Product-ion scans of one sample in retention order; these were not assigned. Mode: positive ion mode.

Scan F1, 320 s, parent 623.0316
+++ (above 40% of base peak): [540.0043, 623.0315]
++ (10-40%): [393.9642, 413.9711, 455.9841, 475.9896, 477.9837, 558.0135]
+ (below 10%): [287.9363, 289.9313, 331.9427, 351.9499, 415.9692, 457.9791, 541.0085]

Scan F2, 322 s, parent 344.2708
+++ (above 40% of base peak): [233.0665, 261.0625, 327.0768]
++ (10-40%): [191.0521, 215.0536, 219.0499, 234.0695, 243.0502, 257.0667, 262.0645, 281.0696, 303.0730, 309.0629, 312.0539, 315.0414, 328.0786, 330.0647, 331.0685]

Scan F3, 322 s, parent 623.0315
+++ (above 40% of base peak): [540.0043, 623.0311]
++ (10-40%): [393.9640, 415.9666, 455.9816, 475.9910, 477.9858, 541.0060, 558.0153]
+ (below 10%): [289.9299, 319.2151, 331.9458, 351.9518, 395.9615, 413.9720, 457.9756, 478.9891]

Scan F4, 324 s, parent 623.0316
+++ (above 40% of base peak): [540.0036, 623.0315]
++ (10-40%): [393.9631, 413.9704, 415.9666, 455.9819, 475.9911, 477.9849, 541.0057, 558.0143]
+ (below 10%): [269.9263, 331.9421, 351.9510, 353.9470, 395.9585, 457.9770, 621.3771]

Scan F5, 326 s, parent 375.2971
+++ (above 40% of base peak): [157.0801, 235.1318, 249.1494, 250.1567, 251.1645, 375.2961]
++ (10-40%): [83.0566, 169.0800, 195.0997, 207.1013, 209.1159, 211.1328, 221.1165, 222.1220, 223.1332, 234.1265, 236.1404, 373.2255]

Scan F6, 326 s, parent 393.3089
+++ (above 40% of base peak): [157.0815, 195.0985, 209.1156, 223.1319, 235.1327, 249.1496, 250.1561, 251.1647, 375.2969]
++ (10-40%): [175.0947, 181.0838, 197.1171, 207.1017, 208.1059, 221.1154, 222.1213, 234.1230, 376.2971]

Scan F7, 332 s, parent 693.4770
+++ (above 40% of base peak): [599.5019, 693.4773]
++ (10-40%): [600.5069]
+ (below 10%): [95.0595, 109.0752, 137.1111, 154.9909, 245.2103, 263.2225, 337.2650, 597.4875, 691.3880]

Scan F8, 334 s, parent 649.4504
+++ (above 40% of base peak): [647.4471, 649.4464]
++ (10-40%): [315.1825, 321.2231, 335.2121, 353.2016, 508.5004, 646.4323, 647.3558]
+ (below 10%): [229.1412, 251.1287, 271.1931, 317.2075, 351.1810, 375.2440, 473.1930, 633.4167, 646.3653]

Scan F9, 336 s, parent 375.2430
+++ (above 40% of base peak): [375.2414]
++ (10-40%): [317.1709]
+ (below 10%): [95.0582, 105.0455, 112.0124, 183.1027, 211.1315, 336.1904]

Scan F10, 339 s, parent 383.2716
+++ (above 40% of base peak): [165.1076, 291.2204]
++ (10-40%): [109.0402, 235.1546, 292.2223]
+ (below 10%): [81.0418, 93.0433, 95.0593, 107.0607, 166.1084]

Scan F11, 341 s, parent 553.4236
+++ (above 40% of base peak): [553.4236]
++ (10-40%): [95.0580, 119.0625, 135.0950, 145.0812, 157.0791, 159.0952, 171.0953, 185.1138, 199.1299, 209.1143, 211.1329, 327.2171, 364.2771, 517.4017, 535.4122, 536.3973, 551.3463]

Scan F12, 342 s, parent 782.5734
+++ (above 40% of base peak): [184.0549]
++ (10-40%): [599.5020, 600.5047, 779.4230]
+ (below 10%): [185.0582, 780.4258, 782.5751]

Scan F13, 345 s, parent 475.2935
+++ (above 40% of base peak): [251.0324, 307.0983, 363.1635]
++ (10-40%): [252.0357, 308.1005, 364.1665]
+ (below 10%): [371.2110, 419.2298]

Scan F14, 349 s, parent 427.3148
+++ (above 40% of base peak): [267.1603, 408.3038, 409.3070]
++ (10-40%): [69.0403, 121.0766, 131.0622, 135.0925, 145.0815, 173.0760, 191.0882, 197.1143, 239.1632, 283.1574, 285.1710, 363.2581, 391.2908, 392.2984, 410.3044]

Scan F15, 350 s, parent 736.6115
+++ (above 40% of base peak): [736.6119]
++ (10-40%): [236.1344, 474.3763, 475.3801, 498.3767]
+ (below 10%): [144.0798, 184.0571, 263.2245, 456.3633, 457.3660, 473.1904, 480.3634, 499.3783, 599.5018, 600.5112, 734.5955]

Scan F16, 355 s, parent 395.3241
+++ (above 40% of base peak): [157.0801, 250.1561, 251.1666, 377.3129]
++ (10-40%): [83.0566, 159.0948, 169.0828, 171.0983, 175.0924, 195.0977, 197.1150, 209.1151, 211.1323, 223.1320, 235.1315, 249.1499, 375.2944, 378.3176]

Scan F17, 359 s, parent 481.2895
+++ (above 40% of base peak): [355.2170, 481.2873]
++ (10-40%): [356.2188]
+ (below 10%): [135.0976, 373.2278, 461.1938, 479.3381]

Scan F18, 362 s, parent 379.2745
+++ (above 40% of base peak): [379.2741]
++ (10-40%): [157.0816, 183.0966]
+ (below 10%): [93.0431, 131.0633, 135.0949, 145.0791, 158.0849, 159.0954, 182.0918, 195.1001, 211.1330, 250.1534, 252.1699, 253.1861, 340.2221, 377.2614, 377.3107]

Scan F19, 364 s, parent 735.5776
+++ (above 40% of base peak): [379.2738, 474.3755]
++ (10-40%): [236.1353, 380.2754, 456.3632, 475.3779, 480.3645, 498.3756, 499.3751, 599.5040]
+ (below 10%): [144.0784]

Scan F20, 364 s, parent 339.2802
+++ (above 40% of base peak): [219.0860]
++ (10-40%): [233.1018, 261.1359, 273.1360, 285.1349]
+ (below 10%): [95.0588, 201.0750, 220.0887, 243.0841, 247.1197, 259.1210, 296.3231]

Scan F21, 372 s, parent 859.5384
+++ (above 40% of base peak): [599.5023, 600.5058]
++ (10-40%): [601.5092]
+ (below 10%): [123.0933, 263.2235]

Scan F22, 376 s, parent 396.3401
+++ (above 40% of base peak): [86.0691, 132.0798]
++ (10-40%): [95.0594, 121.0776]
+ (below 10%): [81.0419, 87.0733, 109.0768, 133.0801, 135.0962, 140.0480, 269.1749]

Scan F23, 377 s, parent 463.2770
+++ (above 40% of base peak): [463.2773]
++ (10-40%): [355.2154, 356.2213]
+ (below 10%): [119.0641, 131.0235, 299.0590, 373.2245, 461.3159]

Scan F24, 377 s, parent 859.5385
+++ (above 40% of base peak): [599.5022]
++ (10-40%): [263.2212, 600.5043, 601.5082]
+ (below 10%): [337.2655]

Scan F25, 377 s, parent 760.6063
+++ (above 40% of base peak): [184.0548, 671.5239, 672.5275, 758.5914, 760.6072]
++ (10-40%): [498.3740, 673.5355, 684.5559]
+ (below 10%): [185.0592, 236.1340, 499.3792, 575.5023, 674.5413, 685.5579]

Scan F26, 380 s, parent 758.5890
+++ (above 40% of base peak): [184.0551]
++ (10-40%): [498.3768, 575.5012, 671.5234, 758.5908]
+ (below 10%): [185.0591, 236.1341, 480.3639, 576.5073, 599.5034, 672.5267]

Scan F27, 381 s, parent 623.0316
+++ (above 40% of base peak): [540.0038, 623.0317]
++ (10-40%): [331.9436, 393.9646, 413.9729, 415.9645, 455.9795, 475.9902, 477.9859, 558.0140]
+ (below 10%): [269.9267, 289.9329, 351.9539, 457.9776, 541.0049]

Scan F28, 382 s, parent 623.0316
+++ (above 40% of base peak): [540.0029, 623.0317]
++ (10-40%): [393.9644, 455.9839, 475.9910, 477.9843, 558.0137]
+ (below 10%): [289.9312, 290.9132, 291.9268, 331.9427, 351.9507, 395.9551, 413.9713, 415.9658, 457.9774, 478.9951, 541.0071]

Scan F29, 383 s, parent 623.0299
+++ (above 40% of base peak): [540.0032, 623.0320]
++ (10-40%): [393.9628, 415.9642, 455.9826, 475.9885, 477.9843, 558.0131]
+ (below 10%): [269.9228, 289.9309, 291.9283, 331.9446, 333.9368, 351.9474, 413.9697, 457.9831, 478.9861, 541.0059]

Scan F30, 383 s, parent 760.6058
+++ (above 40% of base peak): [184.0548, 760.6097]
++ (10-40%): [498.3755, 575.5030, 671.5250, 758.5903]
+ (below 10%): [185.0580, 236.1351, 500.3892, 576.5029, 577.5175, 672.5253]

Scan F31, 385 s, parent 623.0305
+++ (above 40% of base peak): [540.0032, 623.0309]
++ (10-40%): [393.9616, 413.9705, 455.9816, 475.9906, 477.9850, 558.0157]
+ (below 10%): [291.9275, 331.9475, 333.9412, 351.9516, 353.9457, 415.9671, 457.9780, 478.9936, 541.0036]

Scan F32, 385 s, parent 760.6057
+++ (above 40% of base peak): [184.0549]
++ (10-40%): [498.3747, 575.5005, 758.5850, 760.6074]
+ (below 10%): [185.0587, 236.1360, 480.3654, 499.3817, 500.3908, 576.5060, 577.5183, 671.5230, 672.5278]

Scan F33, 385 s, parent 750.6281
+++ (above 40% of base peak): [750.6277]
++ (10-40%): [184.0548]
+ (below 10%): [109.0768, 120.9426, 307.2195, 337.2612, 471.3798, 488.3937, 562.4990, 575.5040, 576.5071, 577.5142, 599.5051, 651.4717, 653.4811, 654.4757, 747.5781, 748.6127]

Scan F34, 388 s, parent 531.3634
+++ (above 40% of base peak): [531.3625]
++ (10-40%): [529.4012]
+ (below 10%): [123.0175, 195.0835, 282.0578, 337.2601, 359.2450, 365.1082, 529.3528]

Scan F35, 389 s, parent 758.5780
+++ (above 40% of base peak): [184.0549]
++ (10-40%): [575.5026]
+ (below 10%): [185.0593, 498.3763, 576.5085, 599.4995, 671.5220, 758.5861]

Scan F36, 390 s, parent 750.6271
+++ (above 40% of base peak): [750.6273]
++ (10-40%): [184.0557]
+ (below 10%): [95.0603, 97.0374, 149.1115, 236.1405, 470.3862, 488.3908, 494.3896, 575.5033, 577.5204, 578.5230, 635.4714, 653.4780, 654.4788, 655.4832, 747.5833, 748.6081]

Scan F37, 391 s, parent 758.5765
+++ (above 40% of base peak): [184.0547]
++ (10-40%): [575.5021]
+ (below 10%): [185.0587, 498.3770, 576.5064, 758.5820]

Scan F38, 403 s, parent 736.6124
+++ (above 40% of base peak): [474.3754, 736.6106]
++ (10-40%): [236.1349, 475.3778, 498.3764]
+ (below 10%): [144.0805, 184.0542, 456.3635, 476.3801, 480.3609, 482.3805, 499.3760, 500.3902, 501.3875, 575.5021, 576.5053, 577.5152, 734.5934]

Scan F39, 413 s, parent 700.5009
+++ (above 40% of base peak): [601.5180]
++ (10-40%): [263.2239, 599.4982, 600.5042, 602.5211, 603.5341]
+ (below 10%): [81.0418, 95.0596, 109.0755, 123.0934, 149.1110, 154.9904, 245.2113, 265.2387, 337.2640, 338.2688, 339.2806, 604.5353]

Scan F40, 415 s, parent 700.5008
+++ (above 40% of base peak): [601.5180, 602.5210]
++ (10-40%): [263.2242, 599.4997, 600.5046, 603.5277]
+ (below 10%): [95.0587, 121.0778, 123.0932, 135.0925, 154.9911, 265.2386, 337.2630, 339.2792, 355.0612, 577.5128, 604.5326, 697.4700]

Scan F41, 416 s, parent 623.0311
+++ (above 40% of base peak): [540.0043, 623.0308]
++ (10-40%): [393.9631, 455.9832, 475.9905, 477.9878, 558.0147]
+ (below 10%): [269.9212, 289.9367, 290.9124, 351.9508, 371.9595, 373.9562, 395.9589, 413.9715, 415.9683, 457.9779, 541.0067]

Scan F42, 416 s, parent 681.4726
+++ (above 40% of base peak): [681.4705]
++ (10-40%): [347.2096, 355.0611]
+ (below 10%): [81.0413, 223.0676, 282.2672, 284.9940, 299.0446, 339.2860, 348.2162, 359.0244, 371.0914, 679.4825]

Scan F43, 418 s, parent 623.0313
+++ (above 40% of base peak): [540.0030, 623.0322]
++ (10-40%): [393.9631, 415.9680, 455.9851, 475.9895, 477.9843, 558.0142]
+ (below 10%): [289.9286, 290.9161, 331.9444, 351.9503, 353.9517, 411.9763, 413.9747, 541.0034, 559.0268]

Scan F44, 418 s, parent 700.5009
+++ (above 40% of base peak): [601.5176, 602.5217]
++ (10-40%): [263.2229, 265.2405, 337.2666, 599.5017, 600.5035, 603.5294]
+ (below 10%): [81.0424, 95.0590, 109.0762, 123.0930, 137.1095, 154.9899, 161.1125, 245.2136, 339.2793, 577.5098]

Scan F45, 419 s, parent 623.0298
+++ (above 40% of base peak): [540.0043, 623.0325]
++ (10-40%): [393.9617, 415.9676, 455.9802, 475.9889, 477.9855, 558.0120]
+ (below 10%): [290.9201, 331.9428, 351.9489, 352.9384, 353.9427, 413.9680, 457.9762, 478.9779, 541.0063, 621.4153]

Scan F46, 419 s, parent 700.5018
+++ (above 40% of base peak): [601.5184, 602.5221]
++ (10-40%): [263.2227, 265.2397, 337.2641, 599.5013, 600.5034, 603.5300]
+ (below 10%): [95.0589, 109.0770, 121.0762, 123.0927, 149.1103, 154.9888, 163.1267, 245.2120, 339.2803, 604.5377]

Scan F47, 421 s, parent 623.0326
+++ (above 40% of base peak): [540.0035, 623.0327]
++ (10-40%): [393.9643, 455.9800, 475.9857, 477.9858, 558.0162]
+ (below 10%): [125.9667, 269.9219, 289.9342, 290.9125, 331.9453, 351.9474, 373.9613, 413.9694, 415.9633, 457.9812, 541.0055]

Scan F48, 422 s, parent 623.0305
+++ (above 40% of base peak): [540.0038, 623.0311]
++ (10-40%): [393.9626, 455.9827, 475.9907, 477.9857, 558.0156]
+ (below 10%): [287.9343, 289.9305, 331.9471, 351.9483, 395.9601, 413.9703, 415.9622, 457.9747, 541.0062]

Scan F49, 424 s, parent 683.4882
+++ (above 40% of base peak): [683.4879]
++ (10-40%): [347.2102]
+ (below 10%): [265.2452, 279.1120, 337.2715, 339.2768, 348.2151, 349.2212, 403.2347, 404.2401, 604.5469, 655.4911, 666.6404, 681.5690]

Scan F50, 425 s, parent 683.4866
+++ (above 40% of base peak): [683.4896]
++ (10-40%): [347.2105]
+ (below 10%): [155.0669, 181.0639, 181.1067, 265.2430, 282.2617, 339.2763, 348.2122, 403.2395, 404.2460, 551.3184, 589.4927, 603.5332, 617.5156, 655.4942, 680.4579, 681.4590]

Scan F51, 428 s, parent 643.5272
+++ (above 40% of base peak): [643.5258]
+ (below 10%): [109.0756, 165.0924, 289.1992, 640.9379, 641.4413, 641.5354]

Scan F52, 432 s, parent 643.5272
+++ (above 40% of base peak): [643.5288]
++ (10-40%): [640.4471, 640.9457, 641.4487]
+ (below 10%): [152.0669, 495.4385, 641.3457, 641.9476]

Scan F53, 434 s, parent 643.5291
+++ (above 40% of base peak): [640.4447, 643.5265]
++ (10-40%): [640.9462, 641.4407]
+ (below 10%): [161.1121, 166.0795, 299.2501, 580.4952, 641.9485]

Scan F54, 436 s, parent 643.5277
+++ (above 40% of base peak): [640.4412, 643.5284]
++ (10-40%): [640.9409, 641.4514]
+ (below 10%): [332.1820, 641.5331, 641.9418]

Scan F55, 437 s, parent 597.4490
+++ (above 40% of base peak): [597.4474]
+ (below 10%): [107.0599, 109.0796, 123.0180, 135.0939, 277.1242, 317.1983]

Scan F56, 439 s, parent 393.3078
+++ (above 40% of base peak): [268.1690, 393.3085]
++ (10-40%): [269.1732]
+ (below 10%): [95.0606, 183.0967, 195.0992, 197.1131, 199.0910, 214.1166, 227.1252, 241.1475, 251.1614, 253.1437, 254.1520, 267.1566, 391.2063]

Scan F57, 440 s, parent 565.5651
+++ (above 40% of base peak): [282.2674, 310.3008]
++ (10-40%): [281.2822, 283.2695, 299.2938, 309.3176, 311.3044, 327.3265]
+ (below 10%): [300.2945, 328.3311, 565.5667]

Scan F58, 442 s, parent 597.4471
+++ (above 40% of base peak): [597.4476]
++ (10-40%): [317.1998]
+ (below 10%): [123.0916, 237.0946, 282.2734, 313.2610, 318.2031]

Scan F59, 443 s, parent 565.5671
+++ (above 40% of base peak): [282.2667, 310.2997]
++ (10-40%): [281.2834, 283.2689, 299.2931, 309.3163, 311.3034, 327.3269]
+ (below 10%): [300.2999, 565.5703]

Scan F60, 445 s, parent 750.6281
+++ (above 40% of base peak): [750.6285]
+ (below 10%): [109.0763, 184.0565, 375.2975, 377.3107, 575.4980, 627.5356, 649.5239, 650.5172, 747.4868, 747.5701, 748.5063, 748.6335]

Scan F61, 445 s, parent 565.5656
+++ (above 40% of base peak): [282.2668, 310.2999]
++ (10-40%): [281.2827, 283.2709, 299.2935, 309.3169, 311.3036, 327.3259]
+ (below 10%): [328.3265, 565.5634]

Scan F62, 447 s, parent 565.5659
+++ (above 40% of base peak): [282.2664, 310.3005]
++ (10-40%): [281.2835, 283.2705, 299.2933, 309.3137, 311.3042, 327.3257, 565.5654]
+ (below 10%): [300.3009, 563.3845]

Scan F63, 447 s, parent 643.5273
+++ (above 40% of base peak): [643.5251]
++ (10-40%): [289.2041, 339.2828]
+ (below 10%): [123.0193, 290.2077, 331.1763, 641.4785]

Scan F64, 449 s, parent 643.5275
+++ (above 40% of base peak): [643.5262]
+ (below 10%): [132.0796, 289.2030, 641.4712, 641.5538]

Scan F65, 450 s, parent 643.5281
+++ (above 40% of base peak): [643.5248]
+ (below 10%): [123.0574, 289.2005, 339.2780, 363.2411, 640.5585, 641.3250, 641.5104]

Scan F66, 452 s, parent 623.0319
+++ (above 40% of base peak): [540.0054, 623.0327]
++ (10-40%): [331.9445, 393.9657, 415.9680, 455.9825, 475.9930, 477.9857, 558.0161]
+ (below 10%): [290.9130, 333.9414, 339.2793, 352.9490, 395.9644, 413.9665, 457.9767, 541.0010, 621.4232]

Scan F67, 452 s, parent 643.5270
+++ (above 40% of base peak): [643.5303]
+ (below 10%): [121.0776, 193.1088, 255.1630, 340.2722, 641.2956]

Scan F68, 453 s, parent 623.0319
+++ (above 40% of base peak): [540.0032, 623.0297]
++ (10-40%): [351.9485, 393.9660, 415.9685, 455.9839, 475.9888, 477.9857, 541.0061, 558.0147]
+ (below 10%): [245.9219, 289.9327, 331.9503, 339.2796, 353.9470, 413.9713, 457.9767, 621.4225]

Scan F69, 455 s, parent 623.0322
+++ (above 40% of base peak): [540.0049, 623.0308]
++ (10-40%): [393.9629, 455.9815, 475.9906, 477.9840, 541.0074, 558.0157]
+ (below 10%): [181.0644, 289.9344, 331.9462, 351.9515, 413.9689, 415.9615, 457.9770, 559.0253, 602.0331, 621.4153]

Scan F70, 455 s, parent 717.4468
+++ (above 40% of base peak): [601.5159, 621.4877, 623.5013, 717.4473]
++ (10-40%): [120.9432, 437.2000, 461.2014, 575.5050, 576.5123, 599.5009, 600.5089, 602.5211, 617.4583, 618.4647, 622.4902, 624.4988, 715.5621]
+ (below 10%): [438.2031]

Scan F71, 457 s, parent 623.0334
+++ (above 40% of base peak): [540.0027, 623.0327]
++ (10-40%): [393.9598, 413.9707, 415.9654, 455.9833, 475.9864, 477.9846, 558.0133]
+ (below 10%): [269.9241, 290.9206, 309.9401, 331.9480, 352.9377, 395.9639, 457.9758, 541.0112, 621.4139]

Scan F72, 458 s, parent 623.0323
+++ (above 40% of base peak): [540.0035, 623.0308]
++ (10-40%): [393.9625, 413.9706, 415.9654, 455.9853, 475.9850, 477.9857, 541.0051, 558.0170]
+ (below 10%): [289.9317, 331.9415, 351.9556, 395.9565, 621.4195]

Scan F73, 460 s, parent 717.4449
+++ (above 40% of base peak): [623.4990, 717.4492]
++ (10-40%): [435.3182, 437.1940, 461.1983, 575.5010, 599.5054, 601.5168, 602.5209, 617.4507, 621.4874, 622.4912, 624.5035, 714.5435, 715.5617]
+ (below 10%): [95.0593, 120.9429, 434.3062]

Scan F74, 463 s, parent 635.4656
+++ (above 40% of base peak): [635.4613]
+ (below 10%): [197.0566, 327.1368, 564.5255, 632.5156, 633.4543, 633.5018]

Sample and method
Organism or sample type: Auricula americana
MS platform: impact HD
Material: mushroom fruiting body tissue
Setting: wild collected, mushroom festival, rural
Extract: methanol
Title: Mount Pisgah Mushrooms 2019 Samples
Tags: Mushrooms, Mount Pisgah
